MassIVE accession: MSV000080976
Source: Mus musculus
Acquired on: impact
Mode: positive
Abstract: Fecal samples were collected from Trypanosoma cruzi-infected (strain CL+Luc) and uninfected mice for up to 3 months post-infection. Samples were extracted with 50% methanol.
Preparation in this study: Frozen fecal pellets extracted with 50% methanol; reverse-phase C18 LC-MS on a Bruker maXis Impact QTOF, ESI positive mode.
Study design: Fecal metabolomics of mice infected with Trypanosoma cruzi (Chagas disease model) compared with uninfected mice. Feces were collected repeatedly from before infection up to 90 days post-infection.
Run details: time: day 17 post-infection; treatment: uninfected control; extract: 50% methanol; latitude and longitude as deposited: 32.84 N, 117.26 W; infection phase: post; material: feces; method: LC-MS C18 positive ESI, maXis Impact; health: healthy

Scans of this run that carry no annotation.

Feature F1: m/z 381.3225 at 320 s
mass  Abundance
95.090  12
119.089  11
121.106  9
131.091  10
135.085  23
145.105  12
147.083  17
151.079  40
163.080  42
165.094  12
175.116  15
247.209  14
257.191  15
275.203  27
276.209  11
292.229  31
346.277  100
347.279  19
348.288  14
363.304  87
364.304  20
379.248  16

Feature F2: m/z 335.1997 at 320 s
mass  Abundance
109.106  15
123.048  20
131.091  18
133.105  19
149.065  16
161.101  15
163.033  16
190.054  17
211.109  15
317.182  100
318.184  16
333.179  17

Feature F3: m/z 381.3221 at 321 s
mass  Abundance
72.087  13
105.076  11
123.085  13
131.089  12
135.084  17
147.084  14
149.101  14
151.080  72
163.079  58
164.078  9
165.094  13
175.116  16
177.095  13
229.198  10
247.207  16
257.192  21
275.204  46
292.229  40
346.277  100
347.280  25
363.304  100
364.307  26

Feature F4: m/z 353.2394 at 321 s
mass  Abundance
95.091  10
107.090  13
119.089  10
121.032  8
121.105  10
131.088  10
133.106  10
149.135  10
159.122  18
161.136  20
162.139  10
163.118  9
173.135  22
179.039  100
185.128  10
197.051  11
281.228  13
299.238  21
317.177  9
317.249  17
335.192  54
351.218  33

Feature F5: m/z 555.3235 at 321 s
mass  Abundance
85.034  45
86.102  14
91.061  16
105.074  31
119.090  32
122.032  30
130.054  100
130.090  15
133.106  33
144.105  54
147.121  19
160.047  17
164.042  18
177.058  13
189.168  74
190.173  18
243.149  25
333.208  69
334.213  19
394.299  16
426.271  20
553.296  32

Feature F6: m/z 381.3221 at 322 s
mass  Abundance
72.086  10
123.084  11
135.085  21
147.085  14
149.100  15
151.079  66
163.079  57
165.094  14
175.116  17
177.095  7
187.115  10
191.110  7
247.208  14
257.193  16
275.204  44
276.205  8
292.230  30
346.277  100
347.279  21
348.287  10
363.303  97
364.307  20

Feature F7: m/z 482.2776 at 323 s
mass  Abundance
86.101  13
120.085  6
126.132  6
132.084  6
158.100  28
160.080  13
169.137  16
176.111  78
177.113  12
188.147  32
189.151  6
203.121  6
241.159  5
245.168  18
279.173  9
289.194  68
290.197  16
317.183  24
335.191  100
336.196  18
353.202  71
354.205  11

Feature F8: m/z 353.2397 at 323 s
mass  Abundance
81.076  9
105.074  11
107.089  15
119.086  8
121.108  8
127.080  11
133.108  10
135.083  9
145.105  10
147.119  15
148.077  9
157.106  11
159.124  12
161.136  14
173.135  15
179.037  47
281.226  15
299.236  18
317.183  19
335.191  100
336.197  16
351.173  8

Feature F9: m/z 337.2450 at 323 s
mass  Abundance
95.091  7
105.075  6
110.077  6
110.980  6
119.091  6
121.105  5
123.051  14
147.004  6
149.062  8
157.105  7
159.121  6
161.102  6
163.078  7
177.059  6
185.098  7
195.071  6
203.057  6
217.076  5
249.112  7
317.177  23
333.178  6
335.191  100

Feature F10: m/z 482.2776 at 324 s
mass  Abundance
86.101  6
128.075  4
132.085  5
158.101  18
160.080  4
169.137  9
169.174  4
176.111  50
177.113  5
188.148  17
241.158  13
245.170  10
279.174  5
289.194  37
290.197  9
317.182  26
331.084  4
335.192  100
336.195  15
337.194  4
353.202  86
354.206  12

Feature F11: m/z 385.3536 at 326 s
mass  Abundance
72.086  10
81.076  3
93.074  3
95.091  4
98.063  3
109.103  2
121.105  6
135.122  4
145.107  2
149.138  3
159.122  3
233.229  3
280.266  2
332.299  8
350.308  100
351.311  25
352.316  4
365.315  3
367.335  60
368.337  13
369.330  2
383.245  5

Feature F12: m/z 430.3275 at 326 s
mass  Abundance
85.034  100
95.091  12
109.107  11
133.106  11
135.123  14
144.106  19
147.122  12
149.137  10
159.120  12
205.200  14
223.209  24
287.225  62
288.228  11
325.240  27
326.244  13
353.235  19
355.265  26
356.270  30
357.272  12
373.278  13
374.281  14
411.224  11

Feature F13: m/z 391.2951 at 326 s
mass  Abundance
100.081  14
105.074  19
107.090  22
119.090  20
121.106  15
133.105  22
145.105  21
147.121  49
159.121  28
161.136  52
185.137  14
199.152  13
207.140  24
213.168  35
231.178  18
245.157  14
247.174  21
261.187  17
353.250  14
355.266  100
356.269  27
373.277  19

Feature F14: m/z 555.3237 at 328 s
mass  Abundance
85.034  93
95.091  10
105.074  17
119.090  21
122.032  32
130.091  55
133.106  23
144.106  60
147.121  12
148.100  13
164.041  27
183.069  27
189.168  37
203.183  27
231.177  16
243.149  18
274.114  37
333.209  100
334.211  25
378.266  20
394.297  15
426.270  14

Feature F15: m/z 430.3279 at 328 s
mass  Abundance
85.034  69
95.092  13
107.090  14
121.106  14
133.106  15
135.120  13
144.105  19
145.107  23
147.120  17
159.121  20
161.136  15
213.167  14
223.211  13
245.155  13
261.190  14
287.226  45
325.240  25
355.266  89
356.270  100
357.273  21
373.276  14
411.222  24

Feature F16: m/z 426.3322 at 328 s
mass  Abundance
107.090  4
119.090  4
121.106  4
133.106  3
135.120  4
145.105  6
147.121  7
159.121  6
161.136  6
199.151  5
213.168  7
227.147  3
227.184  5
245.157  9
247.173  7
259.173  3
261.187  6
337.257  7
355.266  100
356.269  26
373.277  21
374.278  3

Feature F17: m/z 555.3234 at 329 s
mass  Abundance
85.034  86
105.074  15
119.089  29
122.031  40
130.055  11
130.090  65
133.105  25
144.106  50
147.121  14
148.101  17
157.054  14
164.042  24
183.069  24
189.168  41
203.183  23
243.152  11
274.114  32
333.208  100
334.212  28
378.268  14
394.299  15
426.270  15

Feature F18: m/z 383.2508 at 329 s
mass  Abundance
72.087  20
81.072  15
95.089  20
121.107  15
126.096  26
135.086  12
151.078  33
163.079  29
257.196  13
275.202  12
292.234  19
318.283  14
346.276  91
347.284  13
348.293  13
350.309  100
363.305  78
364.305  18
366.307  18
367.333  60
381.265  21
381.312  14

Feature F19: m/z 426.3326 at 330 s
mass  Abundance
85.034  5
93.075  4
107.089  6
133.106  5
145.104  5
147.120  9
159.121  11
161.137  6
173.135  4
199.151  9
211.151  5
213.167  8
227.146  5
227.182  6
245.155  11
247.173  10
261.187  6
337.254  8
355.267  100
356.271  26
357.275  4
373.277  19

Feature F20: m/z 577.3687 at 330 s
mass  Abundance
116.076  4
120.085  3
142.943  2
169.138  2
176.111  5
188.147  2
245.168  4
263.144  5
289.194  17
290.193  2
317.188  6
323.176  2
447.299  2
464.256  1
505.336  100
506.341  28
507.341  5
575.326  3

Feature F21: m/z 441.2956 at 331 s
mass  Abundance
81.077  4
95.091  5
121.069  4
133.106  6
135.086  4
135.120  5
147.122  5
149.101  16
150.103  5
159.120  6
191.111  4
228.053  8
247.169  4
301.161  7
317.183  20
335.192  100
336.196  11
337.203  7
353.203  72
354.204  11
355.202  5
439.284  4

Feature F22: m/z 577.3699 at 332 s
mass  Abundance
131.076  1
289.194  2
447.292  2
505.336  100
506.340  26
507.342  5

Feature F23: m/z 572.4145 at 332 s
mass  Abundance
103.080  15
104.083  1
107.090  1
117.095  10
131.075  100
132.078  7
161.123  1
171.107  1
175.137  7
189.116  8
233.178  2
247.157  3
251.187  1
305.201  2
455.317  1
471.280  1
489.287  1
492.337  1
505.336  50
555.381  1

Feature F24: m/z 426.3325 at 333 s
mass  Abundance
119.088  9
121.106  16
133.104  7
135.085  9
145.107  8
147.119  12
159.121  27
161.136  8
173.136  13
175.115  7
183.119  8
197.137  8
199.152  10
209.134  8
211.154  8
213.168  13
223.184  12
227.181  8
261.189  13
355.266  100
356.270  21
373.275  22

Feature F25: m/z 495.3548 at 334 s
mass  Abundance
84.086  12
123.049  18
128.073  19
130.089  16
135.085  14
149.101  34
163.080  16
166.164  14
183.189  26
189.130  13
255.174  100
256.177  20
331.229  28
332.232  14
351.166  11
432.311  30
465.252  14
477.334  41
478.335  18
479.282  11
492.334  33
493.337  22

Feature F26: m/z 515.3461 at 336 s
mass  Abundance
104.112  10
133.104  7
135.120  6
149.104  7
161.138  9
184.078  43
195.103  35
411.221  6
413.241  24
429.236  9
431.248  52
432.249  12
445.227  6
447.243  14
449.259  79
450.264  14
467.271  100
468.270  12
497.321  10
498.332  7
512.337  19
513.321  70

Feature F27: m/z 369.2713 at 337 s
mass  Abundance
72.088  6
81.075  5
99.086  6
109.106  9
133.106  9
145.106  6
147.121  11
161.135  9
173.134  6
175.153  6
183.119  5
187.152  5
191.108  6
199.154  5
211.149  5
225.170  5
228.046  5
334.309  33
351.338  12
355.265  8
367.247  100
367.343  5

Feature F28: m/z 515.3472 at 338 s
mass  Abundance
121.107  7
161.138  7
184.077  24
189.132  10
195.102  20
225.111  10
395.223  7
413.237  26
414.243  8
429.231  15
431.249  44
432.253  8
447.243  13
447.292  9
449.259  100
450.263  23
465.257  62
467.271  90
468.274  26
497.323  10
512.333  11
513.322  79

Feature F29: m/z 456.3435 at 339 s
mass  Abundance
81.076  12
85.034  100
93.076  9
95.091  14
107.090  13
109.106  13
121.105  35
133.105  13
135.121  38
144.106  34
145.105  11
147.121  15
149.100  36
149.136  14
161.137  14
165.132  10
189.132  8
259.208  14
277.219  74
278.223  14
361.239  21
379.250  26

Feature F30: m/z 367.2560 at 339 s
mass  Abundance
72.087  19
93.075  25
110.075  15
121.069  15
121.104  23
131.091  16
147.121  35
159.122  30
183.121  14
241.200  20
334.312  56
348.299  36
349.299  14
365.268  100
365.321  40

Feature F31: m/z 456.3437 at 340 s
mass  Abundance
81.076  7
85.033  100
93.075  7
95.091  11
107.090  12
109.105  8
121.105  32
133.105  11
135.121  28
144.106  28
147.120  12
149.100  21
149.137  15
161.137  11
165.131  7
259.209  14
277.219  62
278.223  12
351.255  7
361.240  14
379.250  19
380.253  6

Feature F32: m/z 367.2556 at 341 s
mass  Abundance
72.087  20
79.059  7
81.075  8
85.034  10
95.091  8
105.075  11
109.106  14
119.092  8
121.105  12
133.108  21
135.121  7
145.106  7
147.120  9
161.139  9
231.217  7
334.321  8
348.292  100
349.298  20
350.300  7
365.233  21
365.269  47
365.318  47

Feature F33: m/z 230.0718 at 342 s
mass  Abundance
115.060  6
129.074  4
130.033  22
140.053  5
143.052  6
156.085  9
158.064  34
168.084  3
169.057  43
170.060  10
174.041  31
182.064  4
184.025  4
184.078  6
186.044  3
196.079  6
197.086  11
202.035  100
202.074  7
203.039  8
204.034  5
215.043  9

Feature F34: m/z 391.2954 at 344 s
mass  Abundance
107.090  38
119.090  24
121.106  32
133.105  36
135.121  27
145.105  40
147.120  67
149.136  22
159.120  42
161.137  53
173.137  26
187.151  21
199.151  43
201.167  41
213.167  34
215.182  65
309.260  81
327.272  74
337.256  49
355.266  100
356.267  28
373.276  29

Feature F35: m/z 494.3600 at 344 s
mass  Abundance
85.033  41
86.036  2
123.048  69
124.052  7
137.063  3
144.106  13
145.106  2
149.064  3
149.100  8
163.079  3
165.095  3
189.132  3
305.250  22
306.252  5
315.235  2
333.245  100
334.248  25
335.251  3
351.255  4
435.275  22
436.278  6
465.252  3

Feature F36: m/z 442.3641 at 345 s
mass  Abundance
81.076  4
83.090  4
85.034  100
86.037  7
95.091  9
97.106  5
107.090  4
109.105  7
121.106  5
123.122  4
133.106  3
135.120  5
144.106  21
147.121  5
149.101  11
149.137  4
161.135  5
175.152  3
189.131  4
245.232  3
263.240  6
365.273  4

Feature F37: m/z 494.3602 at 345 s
mass  Abundance
85.034  44
86.037  2
109.106  2
111.049  2
123.048  81
124.053  6
144.106  16
149.062  3
149.100  6
151.080  2
163.079  5
165.094  3
189.130  2
305.249  22
306.254  5
333.245  100
334.248  27
335.251  3
351.256  3
371.259  2
435.276  22
436.280  6

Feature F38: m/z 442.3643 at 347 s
mass  Abundance
81.076  4
83.091  4
85.034  100
86.037  5
93.074  4
95.091  6
97.106  3
107.090  4
109.106  6
121.105  4
123.120  4
133.106  6
135.121  4
144.107  24
147.122  5
149.100  12
149.138  4
161.137  5
163.152  4
189.131  3
245.230  4
263.241  6

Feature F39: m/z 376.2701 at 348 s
mass  Abundance
93.074  5
109.105  5
125.074  8
126.059  9
133.107  7
147.121  11
161.136  6
191.121  7
208.147  14
209.132  58
210.133  5
218.132  21
219.115  9
274.192  7
275.180  32
276.184  8
292.204  80
293.192  43
302.189  100
303.193  14
357.284  7
358.251  10

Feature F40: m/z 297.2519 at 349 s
mass  Abundance
67.059  13
79.061  16
81.075  83
91.059  23
93.074  47
95.090  100
97.107  13
105.073  14
107.090  36
109.106  59
119.090  24
121.105  46
123.121  16
131.090  23
133.105  27
135.122  59
145.105  19
147.121  24
149.137  22
161.136  20
261.225  23
279.236  27

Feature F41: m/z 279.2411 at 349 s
mass  Abundance
79.060  32
81.075  69
91.060  27
93.075  40
95.090  100
105.075  14
107.089  37
109.106  38
119.090  23
121.106  42
123.121  18
131.089  19
133.106  23
135.121  31
145.104  24
147.120  28
149.136  18
159.121  13
161.138  17
173.136  13
225.139  16
261.224  21

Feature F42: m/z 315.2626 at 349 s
mass  Abundance
67.060  21
79.059  23
81.075  84
93.074  41
95.090  100
105.074  19
107.090  38
109.106  82
119.090  26
121.105  42
123.121  33
131.090  21
133.105  30
135.121  52
145.105  20
147.120  26
155.111  19
159.120  16
161.137  27
173.123  16
261.225  22
279.235  20

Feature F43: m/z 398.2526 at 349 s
mass  Abundance
109.105  5
133.105  5
199.155  5
213.083  9
231.094  21
247.087  7
335.193  21
353.202  100
354.204  20
369.198  7
371.213  93
372.215  18
378.271  9

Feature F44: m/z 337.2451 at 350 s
mass  Abundance
95.089  14
105.075  9
109.069  8
109.105  9
121.105  11
123.122  11
124.118  10
133.106  10
136.055  9
143.094  14
213.081  8
229.080  8
231.090  12
247.091  10
321.266  8
335.222  100

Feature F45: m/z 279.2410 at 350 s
mass  Abundance
67.059  25
79.060  31
81.075  68
91.059  24
93.075  56
95.091  100
105.074  32
107.090  37
109.106  34
119.089  24
121.105  28
123.121  17
131.090  18
133.105  22
135.086  11
135.122  32
145.106  14
147.122  27
151.081  11
159.121  15
161.136  20
225.136  25

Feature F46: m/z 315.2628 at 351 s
mass  Abundance
67.060  16
79.060  16
81.075  64
91.059  18
93.075  34
95.091  100
105.075  15
107.090  34
109.106  82
119.090  28
121.105  42
123.121  30
131.089  15
133.105  21
135.121  38
147.120  20
149.137  17
155.110  16
161.136  18
173.124  16
261.225  18
279.234  17

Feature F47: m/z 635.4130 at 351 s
mass  Abundance
131.075  4
325.237  4
337.239  9
563.378  100
564.381  33
565.386  5

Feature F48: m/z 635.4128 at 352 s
mass  Abundance
131.074  4
337.237  4
563.378  100
564.381  31
565.382  4

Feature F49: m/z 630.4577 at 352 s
mass  Abundance
103.081  13
104.084  1
115.079  1
117.095  7
131.074  100
132.078  8
161.122  2
175.137  5
176.138  1
189.115  14
219.161  1
233.176  3
247.157  4
261.223  1
279.236  6
280.240  1
305.200  2
309.234  1
397.349  1
563.378  44
564.384  3
613.417  2

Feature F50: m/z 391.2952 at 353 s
mass  Abundance
107.090  11
109.106  9
133.105  11
145.105  57
147.121  19
149.137  24
159.121  15
161.137  13
185.136  9
199.152  25
201.167  17
213.168  19
215.183  23
227.182  13
245.156  9
309.260  100
310.263  23
319.245  9
337.255  23
355.265  56
356.269  13
376.261  9

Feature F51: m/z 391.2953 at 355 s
mass  Abundance
107.091  12
109.105  9
119.090  9
133.106  13
145.105  62
147.121  18
149.136  25
159.121  17
161.136  13
187.152  9
199.152  25
201.167  20
213.168  20
215.183  20
227.183  12
245.157  10
309.260  100
310.264  28
319.246  9
337.255  23
355.266  53
356.269  11

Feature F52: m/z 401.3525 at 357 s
mass  Abundance
95.090  36
107.090  38
109.105  31
119.091  35
121.105  27
127.116  30
133.106  35
135.121  65
145.105  28
147.122  55
149.136  32
159.120  29
161.136  50
163.152  27
175.151  37
187.152  26
189.167  27
201.167  46
215.182  37
365.320  37
383.332  100
384.337  38

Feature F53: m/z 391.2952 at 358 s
mass  Abundance
95.090  15
107.090  16
133.106  21
145.105  76
147.121  77
149.136  24
157.104  16
159.121  29
161.136  20
199.152  38
201.167  24
213.167  35
215.182  30
307.245  15
309.260  100
310.263  19
325.255  55
337.255  27
353.251  17
355.266  50
356.270  15
371.260  15

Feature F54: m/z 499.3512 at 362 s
mass  Abundance
107.090  6
135.121  7
137.061  4
149.099  3
159.122  4
335.191  5
336.193  11
349.207  8
353.204  10
354.204  11
367.214  7
368.221  11
371.217  4
377.202  12
385.226  10
386.232  7
395.212  5
479.271  4
479.311  8
481.294  5
496.354  5
497.324  100

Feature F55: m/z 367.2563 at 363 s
mass  Abundance
85.033  100
95.087  22
107.090  28
121.106  30
123.120  22
131.089  22
133.105  29
135.122  25
144.105  32
147.123  18
159.122  22
173.137  25
193.053  32
195.076  19
215.998  24
282.033  50
311.217  21
350.310  36
353.207  19
355.269  34
365.232  41
365.268  23

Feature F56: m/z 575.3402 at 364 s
mass  Abundance
86.103  2
116.076  6
124.117  8
158.100  9
159.105  2
172.120  13
173.124  2
206.104  8
207.107  2
229.159  10
271.183  100
272.187  21
299.179  51
300.182  10
301.186  2
319.186  28
320.191  6
347.180  11
348.186  2
412.262  13
413.263  4
507.301  2

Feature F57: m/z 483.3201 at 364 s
mass  Abundance
95.089  20
107.089  18
121.106  20
123.120  15
133.105  14
135.121  27
149.100  100
161.135  16
175.118  16
189.130  53
206.107  14
209.120  18
279.229  15
333.243  41
408.190  14
409.343  14
427.358  16
460.208  16
462.346  19
467.211  30
478.216  19
481.290  45

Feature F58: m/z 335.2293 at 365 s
mass  Abundance
81.076  4
93.077  4
95.089  4
105.074  4
107.091  4
121.104  5
123.086  5
133.108  6
151.079  100
152.083  10
159.084  3
173.100  4
177.095  6
191.111  13
247.090  5
259.124  4
333.210  5

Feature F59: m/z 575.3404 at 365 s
mass  Abundance
116.075  9
124.117  7
158.101  9
172.118  11
173.120  3
206.103  8
207.105  2
229.157  10
230.163  3
271.184  100
272.187  23
299.178  51
300.181  11
319.188  32
320.190  8
347.181  11
348.180  2
412.260  18
413.264  4
573.267  2
573.332  3
575.340  3

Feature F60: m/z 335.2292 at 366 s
mass  Abundance
91.059  6
93.073  3
95.090  5
96.092  4
109.105  4
121.104  6
123.046  4
123.085  4
151.079  100
152.083  8
163.114  4
191.109  12
195.145  4
205.125  5
213.079  3

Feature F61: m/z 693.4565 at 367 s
mass  Abundance
131.075  7
367.245  6
621.419  100
622.424  34
623.422  7

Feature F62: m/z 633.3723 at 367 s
mass  Abundance
85.034  30
116.075  13
119.090  13
122.032  14
130.090  42
131.075  15
131.090  16
144.105  33
145.106  25
183.069  15
227.160  16
243.150  13
261.141  29
274.115  21
374.226  61
402.223  24
411.257  25
472.347  13
536.243  14
563.379  100
564.381  29
631.378  17

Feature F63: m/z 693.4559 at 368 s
mass  Abundance
131.075  6
621.418  100
622.423  29
623.425  7
